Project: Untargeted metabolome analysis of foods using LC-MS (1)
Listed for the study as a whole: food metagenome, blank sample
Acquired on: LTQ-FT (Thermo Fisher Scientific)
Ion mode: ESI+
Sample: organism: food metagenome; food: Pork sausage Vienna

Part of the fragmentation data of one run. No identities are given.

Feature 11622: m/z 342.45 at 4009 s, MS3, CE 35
33-100%: 136.9034 164.1742 193.1369 283.1511 298.5200 326.1359 328.3041. 8-33%: 109.9193 194.5947 230.5689 233.0230 244.3901 267.3634 299.3464.

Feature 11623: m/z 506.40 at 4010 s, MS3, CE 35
33-100%: 447.3030. 8-33%: 311.3836. 0-8%: 323.6257.

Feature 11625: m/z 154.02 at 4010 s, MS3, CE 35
33-100%: 111.9392. 0-8%: 104.6353 139.2473.

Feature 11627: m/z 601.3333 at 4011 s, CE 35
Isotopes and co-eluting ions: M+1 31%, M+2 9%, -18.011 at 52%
33-100%: 253.2505 392.4339 417.4630 422.4544 516.2027 536.8188 560.0040 564.4750 566.2495 571.9690 583.3754 587.4380 592.9429. 8-33%: 482.0569.

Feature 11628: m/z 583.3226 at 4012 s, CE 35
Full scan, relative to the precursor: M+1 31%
33-100%: 565.2838 566.2869. 8-33%: 341.3478 342.3969 402.3037 403.3800. 0-8%: 304.0970 537.4254 568.1507.

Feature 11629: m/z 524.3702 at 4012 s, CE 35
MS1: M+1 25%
33-100%: 506.5134. 8-33%: 183.9861.

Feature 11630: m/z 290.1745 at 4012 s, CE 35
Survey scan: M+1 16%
33-100%: 136.9345 154.0812 205.0105. 8-33%: 85.9887 111.9994 137.9475 155.0977 162.9514 176.9818 206.1794 271.9794 273.1425. 0-8%: 163.9906 166.9032.

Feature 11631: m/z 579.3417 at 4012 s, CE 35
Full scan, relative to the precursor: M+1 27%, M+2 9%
33-100%: 290.1160. 8-33%: 369.1481 457.3028 489.4330 547.2684 560.6216 561.5476 562.4045 564.4485. 0-8%: 400.9091 466.3452 471.2375 536.2068 551.2440.

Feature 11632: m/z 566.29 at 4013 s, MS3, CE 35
33-100%: 341.4426 342.3486. 8-33%: 478.7084. 0-8%: 421.1785 434.2267 455.6194 465.2506 468.3627.

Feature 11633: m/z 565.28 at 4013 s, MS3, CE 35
33-100%: 341.3759. 0-8%: 548.2729.

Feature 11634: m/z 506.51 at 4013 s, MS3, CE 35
33-100%: 447.3532. 0-8%: 163.0526 311.7407.

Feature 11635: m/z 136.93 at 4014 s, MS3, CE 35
33-100%: 60.5373.

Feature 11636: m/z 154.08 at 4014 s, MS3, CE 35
33-100%: 112.0390 113.2424.

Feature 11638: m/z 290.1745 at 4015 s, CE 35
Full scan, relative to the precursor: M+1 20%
33-100%: 137.0115 138.0397 154.0489 206.0614. 8-33%: 85.9620 111.9443 154.9598 163.0506 163.9447 167.0308 174.0729 177.8449 205.0880 273.2182.

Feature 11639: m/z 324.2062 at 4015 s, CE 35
33-100%: 268.1520.

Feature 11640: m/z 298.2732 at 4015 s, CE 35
33-100%: 280.2495.

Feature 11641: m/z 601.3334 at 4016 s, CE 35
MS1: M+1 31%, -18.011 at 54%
33-100%: 585.4616 594.7889. 8-33%: 229.1154 346.8455 386.9159 401.0153 439.3137 496.5204 508.0153 517.5092 557.4283 573.3700 591.4895. 0-8%: 566.8294.

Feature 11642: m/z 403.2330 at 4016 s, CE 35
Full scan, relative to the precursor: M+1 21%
33-100%: 291.3387 355.1771. 8-33%: 337.2897. 0-8%: 331.0939 340.9922 386.1495 387.2334.

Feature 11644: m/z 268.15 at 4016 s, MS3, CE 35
33-100%: 212.1321. 0-8%: 184.0622 252.0029.

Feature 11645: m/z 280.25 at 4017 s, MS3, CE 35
33-100%: 250.3460 262.2948. 8-33%: 92.9779 119.2483 133.1602 135.2026 154.1349 238.2949 245.4448 263.3111. 0-8%: 93.9346 140.1136 159.9486 236.2133.

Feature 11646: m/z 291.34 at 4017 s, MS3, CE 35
33-100%: 136.8787.

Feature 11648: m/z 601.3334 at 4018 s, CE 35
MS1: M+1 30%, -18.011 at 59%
33-100%: 567.5953 585.1127 586.3920 593.8943. 8-33%: 276.1147 374.1860 415.4258 419.9679 436.2962 459.7808 480.4952 489.3357 521.0400 539.4564.

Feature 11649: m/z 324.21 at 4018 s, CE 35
33-100%: 268.1397. 0-8%: 212.1940.

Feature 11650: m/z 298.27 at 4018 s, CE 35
33-100%: 280.2772.

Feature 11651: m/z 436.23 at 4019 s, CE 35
33-100%: 401.1123. 8-33%: 418.1500. 0-8%: 419.2539.

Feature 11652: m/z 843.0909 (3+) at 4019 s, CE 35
33-100%: 1886.5824 1937.0065 1997.5199. 8-33%: 1857.1246 1891.3801 1898.9735 1965.2395 1974.4373 1979.7638 1982.9641 1985.3265. 0-8%: 1964.3265 1966.5597 1978.5594.

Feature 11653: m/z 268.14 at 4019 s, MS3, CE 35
33-100%: 212.0615. 8-33%: 252.2219.

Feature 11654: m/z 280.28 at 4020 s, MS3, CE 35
33-100%: 250.2734 262.3100. 8-33%: 106.9047 123.0087 153.8690 236.0880 245.2873 263.1670. 0-8%: 92.8727 94.9333 147.0945 219.1447 252.1204 260.3403.

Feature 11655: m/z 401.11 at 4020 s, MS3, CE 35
33-100%: 181.0397. 8-33%: 383.2369. 0-8%: 151.1341 166.1345 183.1946 233.1233 319.0822 371.2689 386.2996.

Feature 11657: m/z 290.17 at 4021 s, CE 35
33-100%: 137.0256 154.0585 205.1457. 8-33%: 85.9675 111.9305 163.0339 177.0261 258.2182 272.2947 273.1321. 0-8%: 188.9496.

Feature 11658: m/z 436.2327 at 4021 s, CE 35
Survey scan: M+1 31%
33-100%: 401.1609. 8-33%: 418.2393. 0-8%: 417.3612 419.2788.

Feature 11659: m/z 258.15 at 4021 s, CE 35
33-100%: 172.9777. 0-8%: 151.9804.

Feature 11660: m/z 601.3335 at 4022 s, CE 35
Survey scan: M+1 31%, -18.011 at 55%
33-100%: 557.4854 564.9510 585.1452 594.4244. 8-33%: 160.1958 244.1665 281.3539 391.0243 398.3174 421.2993 469.4868 477.1458 478.3044 513.1472.

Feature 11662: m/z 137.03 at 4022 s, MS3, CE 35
33-100%: 122.0625.

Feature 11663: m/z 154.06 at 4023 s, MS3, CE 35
33-100%: 111.9799. 8-33%: 85.9308. 0-8%: 67.9799.

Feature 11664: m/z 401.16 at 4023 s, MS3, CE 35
33-100%: 181.0861. 8-33%: 233.1606 383.3026. 0-8%: 147.9287 244.9397 386.1562.

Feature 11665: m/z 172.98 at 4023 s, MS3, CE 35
33-100%: 117.0192 145.0463. 8-33%: 126.9811 131.0247.

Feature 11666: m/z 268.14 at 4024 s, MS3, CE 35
33-100%: 212.0507. 0-8%: 252.1667.

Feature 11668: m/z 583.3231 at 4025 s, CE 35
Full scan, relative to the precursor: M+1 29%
33-100%: 341.3428 565.2500. 0-8%: 343.2833 566.3311.

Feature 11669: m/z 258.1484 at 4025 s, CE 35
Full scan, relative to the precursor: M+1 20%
33-100%: 172.9324. 0-8%: 152.0960.

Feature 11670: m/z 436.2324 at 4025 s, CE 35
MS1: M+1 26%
33-100%: 401.1513. 0-8%: 418.2234 419.0645.

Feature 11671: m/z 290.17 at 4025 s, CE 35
33-100%: 136.9492 154.0604. 8-33%: 86.0269 111.8922 145.0356 163.0853 205.0713 272.2642 273.0576. 0-8%: 131.1253 177.0927 189.2119 231.8646 281.8737.

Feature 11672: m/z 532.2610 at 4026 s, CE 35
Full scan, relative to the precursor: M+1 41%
33-100%: 514.0613.

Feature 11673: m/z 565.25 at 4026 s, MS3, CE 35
33-100%: 341.4415. 0-8%: 547.3154.

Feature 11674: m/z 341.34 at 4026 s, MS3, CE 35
33-100%: 265.3158 267.0448 285.2557 323.5467. 8-33%: 108.7931 110.9301 125.2388 139.0100 149.0909 163.3220 165.0673 173.2064 237.3854 247.3251.

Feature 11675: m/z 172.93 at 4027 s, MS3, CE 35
33-100%: 116.9953 144.9916. 8-33%: 126.7963 130.9525.

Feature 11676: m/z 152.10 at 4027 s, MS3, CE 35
33-100%: 81.9878 95.8473 103.5552 106.7115 116.8732 123.1106 133.9704. 8-33%: 68.5866 122.1317 124.2221.

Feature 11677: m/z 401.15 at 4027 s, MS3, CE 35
33-100%: 181.0254. 8-33%: 383.3235. 0-8%: 233.1477.

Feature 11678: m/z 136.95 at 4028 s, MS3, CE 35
33-100%: 121.7666. 8-33%: 125.0035.

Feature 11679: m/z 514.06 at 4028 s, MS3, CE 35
33-100%: 401.1640 496.2576. 8-33%: 403.2336 486.0716.

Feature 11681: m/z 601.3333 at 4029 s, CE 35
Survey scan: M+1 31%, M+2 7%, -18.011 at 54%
33-100%: 535.7963 583.3023. 8-33%: 445.4774 456.2935 484.0570 515.4351 557.0261 571.2512 582.4008 583.9437. 0-8%: 341.0825 477.5287 480.8680 516.0533.

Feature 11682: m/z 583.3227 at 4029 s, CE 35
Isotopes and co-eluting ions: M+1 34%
33-100%: 341.3329 565.2426. 0-8%: 343.2759.

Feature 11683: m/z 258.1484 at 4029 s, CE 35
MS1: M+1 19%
33-100%: 172.9715. 0-8%: 152.0109.

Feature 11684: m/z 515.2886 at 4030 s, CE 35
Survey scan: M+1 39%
33-100%: 258.1613. 0-8%: 402.3979 497.4058.

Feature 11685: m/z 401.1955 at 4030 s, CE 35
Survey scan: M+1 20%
33-100%: 181.0993. 8-33%: 233.1246 383.0475. 0-8%: 373.3507.

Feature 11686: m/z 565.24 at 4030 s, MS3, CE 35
33-100%: 341.3362.

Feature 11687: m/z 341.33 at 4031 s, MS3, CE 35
33-100%: 96.8937 109.0038 185.2524 267.1478 285.4130. 8-33%: 122.9989 137.0475 138.8852 150.9256 163.3376 293.0795 323.4724. 0-8%: 249.0188.

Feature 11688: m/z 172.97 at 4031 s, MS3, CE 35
33-100%: 116.9069 145.0014. 8-33%: 130.9964. 0-8%: 127.0189.

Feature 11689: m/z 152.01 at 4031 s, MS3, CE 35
33-100%: 95.8805 124.0250. 8-33%: 84.0025 133.9319.

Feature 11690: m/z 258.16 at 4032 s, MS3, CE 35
33-100%: 173.0160. 0-8%: 109.4030 111.7436.

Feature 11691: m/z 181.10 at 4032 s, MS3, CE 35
33-100%: 147.9637 166.0046. 8-33%: 93.0540 137.1756 138.0789 152.8735. 0-8%: 92.0703 122.0776.

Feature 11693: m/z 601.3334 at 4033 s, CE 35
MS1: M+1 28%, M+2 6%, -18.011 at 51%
33-100%: 515.3172 582.5399 583.3084. 8-33%: 463.1064 477.4579 516.2703 528.2061 536.9699 559.4212 565.3056 569.2941 591.7910. 0-8%: 413.1646 553.3964.

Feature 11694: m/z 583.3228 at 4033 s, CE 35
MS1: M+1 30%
33-100%: 341.3605 565.3693. 0-8%: 343.3055.

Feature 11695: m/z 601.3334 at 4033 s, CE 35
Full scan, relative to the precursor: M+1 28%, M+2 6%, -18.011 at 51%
33-100%: 537.1137 583.9590. 8-33%: 173.2123 385.2794 432.0232 502.3109 517.3993 524.3193 538.2186 539.3854 540.7003 542.4062 571.1788 579.9113.

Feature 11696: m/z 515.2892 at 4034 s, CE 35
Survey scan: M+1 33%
33-100%: 258.1353. 0-8%: 469.7183 483.5621.

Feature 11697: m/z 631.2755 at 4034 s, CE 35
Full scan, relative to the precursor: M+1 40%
33-100%: 581.2695 599.3281. 8-33%: 478.3629 480.3184 613.2452. 0-8%: 299.1607 612.5073.

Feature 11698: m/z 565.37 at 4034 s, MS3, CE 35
33-100%: 341.3334.

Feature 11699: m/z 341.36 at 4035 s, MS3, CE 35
33-100%: 123.1449 136.9326 265.3434 285.3661. 8-33%: 111.2680 140.5974 149.0691 150.9382 229.4112 249.2643 267.3145. 0-8%: 108.9791 135.1513 247.2002.

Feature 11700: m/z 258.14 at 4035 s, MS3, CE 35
33-100%: 173.0161. 0-8%: 152.1329.

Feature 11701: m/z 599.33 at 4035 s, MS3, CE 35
33-100%: 476.3189. 0-8%: 450.4420 494.2710 581.3575.

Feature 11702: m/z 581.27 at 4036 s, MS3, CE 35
33-100%: 253.0918 295.1381 537.3921. 8-33%: 225.0629. 0-8%: 563.3303.

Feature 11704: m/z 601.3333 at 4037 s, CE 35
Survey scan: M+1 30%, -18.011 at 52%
33-100%: 582.3016 583.3130. 8-33%: 332.1813 477.2385 515.4615 516.3763 542.3516 565.2232 580.7629. 0-8%: 453.1673 478.1897 540.4026 553.4836 572.3892.

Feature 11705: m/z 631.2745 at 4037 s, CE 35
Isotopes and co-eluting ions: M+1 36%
33-100%: 581.3610 599.2581. 8-33%: 478.3796 613.0523. 0-8%: 480.3806.

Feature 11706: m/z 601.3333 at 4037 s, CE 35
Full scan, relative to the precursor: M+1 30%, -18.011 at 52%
33-100%: 386.0602 556.3192 584.2892. 8-33%: 439.2855 481.3834 539.5790 559.9330.

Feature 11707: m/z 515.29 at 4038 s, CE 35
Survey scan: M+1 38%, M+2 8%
33-100%: 258.2522. 0-8%: 367.3659 441.4044 497.1835 506.8101.

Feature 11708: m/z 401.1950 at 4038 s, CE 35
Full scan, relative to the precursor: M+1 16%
33-100%: 181.1307. 8-33%: 233.1555 383.1353. 0-8%: 200.9372 373.3263.

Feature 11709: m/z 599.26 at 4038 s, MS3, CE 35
33-100%: 476.2760. 0-8%: 450.3775 581.3470.

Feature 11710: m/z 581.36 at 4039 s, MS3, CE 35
33-100%: 253.0606 295.1359. 8-33%: 537.3276. 0-8%: 225.1717 250.8902 297.2086 563.5491.

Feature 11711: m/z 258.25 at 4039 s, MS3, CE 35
33-100%: 172.9538.

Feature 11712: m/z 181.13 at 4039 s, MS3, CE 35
33-100%: 148.0690 165.8376. 8-33%: 119.9922 123.0271 138.0856. 0-8%: 80.0365 105.0662 134.0028.

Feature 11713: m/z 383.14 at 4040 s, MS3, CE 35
33-100%: 165.1721 195.0643 219.0684 244.9533 364.6357. 8-33%: 207.2919 215.2038 300.5266 336.1939. 0-8%: 176.0849.

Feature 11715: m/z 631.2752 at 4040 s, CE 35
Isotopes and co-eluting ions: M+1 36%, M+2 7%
33-100%: 581.2983 599.2418. 8-33%: 478.3624 613.1624. 0-8%: 480.2801.

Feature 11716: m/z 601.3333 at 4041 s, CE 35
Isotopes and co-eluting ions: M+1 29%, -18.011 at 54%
33-100%: 324.9700 566.3477 573.8010 583.4116 584.4313. 8-33%: 247.2561 295.1003 433.3375 448.2743 494.9395 542.4930. 0-8%: 388.3926 473.4764 539.2119.

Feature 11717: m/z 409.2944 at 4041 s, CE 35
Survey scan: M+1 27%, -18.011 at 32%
33-100%: 373.3546 391.3217. 8-33%: 355.2530 396.7664. 0-8%: 235.2721 263.0473 310.7401 311.3406 323.2235 368.1975 374.3509 378.3718 392.1687 400.0757.

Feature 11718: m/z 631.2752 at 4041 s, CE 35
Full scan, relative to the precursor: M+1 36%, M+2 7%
33-100%: 600.2233. 8-33%: 479.4460 582.3138 614.1556. 0-8%: 481.4780 581.5178.

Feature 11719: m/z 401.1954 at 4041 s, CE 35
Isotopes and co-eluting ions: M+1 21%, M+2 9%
33-100%: 181.0420. 8-33%: 233.1025 383.2457. 0-8%: 246.9440.

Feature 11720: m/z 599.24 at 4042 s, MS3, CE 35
33-100%: 476.2875. 0-8%: 450.2636 494.1276 581.3494.

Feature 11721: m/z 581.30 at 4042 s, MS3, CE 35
33-100%: 295.1693 537.3995. 8-33%: 225.0971 253.1973 563.4011. 0-8%: 297.2404 508.4802.

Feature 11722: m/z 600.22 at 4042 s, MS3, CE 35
33-100%: 476.1942 477.3364. 0-8%: 494.1082 495.2380 582.4374 583.3450.

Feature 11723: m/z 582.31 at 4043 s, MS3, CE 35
33-100%: 295.1512 296.0276. 8-33%: 253.1351 254.4877 298.3716 351.2454 537.7845 538.5014. 0-8%: 251.2187 564.6691.

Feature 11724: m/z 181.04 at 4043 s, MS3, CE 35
33-100%: 148.0901 166.0054. 8-33%: 137.9731 152.3612 156.0461.
